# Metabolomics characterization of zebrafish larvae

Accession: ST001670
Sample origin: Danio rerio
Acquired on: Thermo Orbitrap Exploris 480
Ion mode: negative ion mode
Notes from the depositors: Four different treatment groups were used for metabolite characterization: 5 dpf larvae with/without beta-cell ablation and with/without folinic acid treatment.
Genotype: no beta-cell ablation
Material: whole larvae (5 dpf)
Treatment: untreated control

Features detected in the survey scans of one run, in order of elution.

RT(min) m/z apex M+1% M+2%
6.19 266.104 1.5e5 - -
6.19 457.269 1.4e5 - -
6.19 333.634 1.3e5 - -
6.19 410.131 1.2e5 - -
6.19 316.121 1.1e5 - -
6.19 404.120 1.1e5 - -
6.19 266.009 1.0e5 - -
6.19 392.120 1.0e5 - -
6.19 445.136 1.0e5 - -
6.19 481.748 1.0e5 - -
6.19 153.099 8.9e4 - -
6.19 271.082 8.4e4 - -
6.19 322.077 8.3e4 - -
6.19 200.093 7.7e4 - -
6.19 153.037 6.7e4 - -
6.19 332.096 6.7e4 - -
6.19 199.098 6.6e4 - -
6.20 318.029 6.9e5 22 -
6.20 200.986 5.5e5 - -
6.20 205.035 5.0e5 - -
6.20 284.125 4.3e5 - -
6.20 88.040 4.2e5 - -
6.20 627.375 4.0e5 43 -
6.20 215.997 3.9e5 - -
6.20 353.162 3.1e5 40 -
6.20 212.023 3.1e5 - -
6.20 226.124 2.9e5 - -
6.20 328.151 2.7e5 - -
6.20 146.082 2.5e5 - -
6.20 244.100 2.4e5 - -
6.20 219.101 2.2e5 - -
6.20 207.088 2.1e5 - -
6.20 385.572 1.9e5 - -
6.20 404.138 1.9e5 - -
6.20 295.140 1.5e5 - -
6.20 328.056 1.4e5 - -
6.20 276.091 1.4e5 - -
6.20 230.135 1.3e5 - -
6.20 372.106 1.2e5 - -
6.20 180.082 1.2e5 - -
6.20 362.084 1.1e5 - -
6.20 300.106 8.9e4 - -
6.20 764.514 8.5e4 - -
6.20 225.121 8.3e4 - -
6.20 351.123 7.4e4 - -
6.20 236.056 7.1e4 - -
6.21 341.037 5.0e5 - -
6.21 565.200 3.8e5 - -
6.21 328.045 3.6e5 - -
6.21 150.994 2.9e5 - -
6.21 379.172 2.3e5 - -
6.21 215.056 1.8e5 - -
6.21 302.996 1.6e5 - -
6.21 237.055 1.6e5 - -
6.21 236.035 1.5e5 - -
6.21 316.043 1.5e5 - -
6.21 196.029 1.3e5 - -
6.21 385.070 1.2e5 - -
6.21 423.125 9.5e4 - -
6.21 94.013 8.0e4 - -
6.22 152.996 4.4e5 - -
6.22 174.077 2.7e5 - -
6.22 167.079 2.6e5 - -
6.22 282.085 2.5e5 - -
6.22 156.006 1.9e5 - -
6.22 305.018 1.7e5 - -
6.22 251.113 1.5e5 - -
6.22 314.056 1.4e5 - -
6.22 538.116 1.3e5 - -
6.22 401.143 1.2e5 - -
6.22 442.139 9.7e4 - -
6.22 159.041 9.2e4 - -
6.22 322.060 9.0e4 - -
6.22 288.099 8.1e4 - -
6.22 414.138 7.4e4 - -
6.22 217.072 6.9e4 - -
6.23 168.981 6.9e5 - -
6.23 102.020 6.9e5 - -
6.23 317.073 6.8e5 - -
6.23 373.078 5.3e5 - -
6.23 165.005 4.9e5 - -
6.23 96.020 4.5e5 - -
6.23 216.999 4.5e5 - -
6.23 287.125 4.2e5 - -
6.23 211.001 4.2e5 - -
6.23 154.044 4.0e5 - -
6.23 75.009 4.0e5 - -
6.23 154.966 4.0e5 - -
6.23 278.070 3.6e5 - -
6.23 119.035 3.6e5 - -
6.23 187.073 3.5e5 - -
6.23 171.030 3.4e5 - -
6.23 163.061 3.4e5 - -
6.23 116.035 3.3e5 - -
6.23 198.034 3.3e5 - -
6.23 147.030 3.2e5 - -
6.23 693.185 3.2e5 - -
6.23 305.045 3.2e5 - -
6.23 529.129 3.0e5 - -
6.23 169.081 2.8e5 - -
